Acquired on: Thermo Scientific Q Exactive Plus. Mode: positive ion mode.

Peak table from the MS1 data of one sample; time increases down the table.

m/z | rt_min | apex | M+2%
621.4168 | 12.71 | 7.7e5 | -
107.5171 | 12.71 | 6.1e5 | -
429.1168 | 12.72 | 4.2e6 | -
94.0476 | 12.72 | 3.2e6 | -
107.0852 | 12.72 | 3.1e6 | -
460.2682 | 12.72 | 3.0e6 | -
295.1170 | 12.72 | 2.8e6 | -
120.0885 | 12.72 | 2.6e6 | -
244.0740 | 12.72 | 2.5e6 | -
165.0754 | 12.72 | 2.4e6 | -
515.1347 | 12.72 | 2.4e6 | 19
446.1432 | 12.72 | 1.9e6 | -
458.2528 | 12.72 | 1.7e6 | -
335.0568 | 12.72 | 1.7e6 | -
133.0646 | 12.72 | 1.6e6 | -
94.1591 | 12.72 | 1.6e6 | -
165.0906 | 12.72 | 1.6e6 | -
321.2055 | 12.72 | 1.5e6 | -
256.5818 | 12.72 | 1.4e6 | -
236.0687 | 12.72 | 1.3e6 | -
511.3461 | 12.72 | 1.2e6 | -
262.5351 | 12.72 | 1.2e6 | -
858.3761 | 12.72 | 1.1e6 | -
264.5871 | 12.72 | 1.1e6 | -
276.0950 | 12.72 | 1.1e6 | -
314.3044 | 12.72 | 1.1e6 | -
453.1662 | 12.72 | 9.7e5 | -
630.4410 | 12.72 | 9.4e5 | -
105.0696 | 12.72 | 8.5e5 | -
234.0709 | 12.72 | 8.1e5 | -
94.5982 | 12.72 | 7.5e5 | -
917.9250 | 12.72 | 7.2e5 | -
119.0823 | 12.72 | 7.2e5 | -
441.1724 | 12.72 | 6.9e5 | -
147.0647 | 12.72 | 6.6e5 | -
103.8010 | 12.72 | 6.3e5 | -
254.5842 | 12.72 | 5.5e5 | -
256.2266 | 12.72 | 5.5e5 | -
118.0647 | 12.72 | 5.5e5 | -
283.0481 | 12.72 | 5.4e5 | -
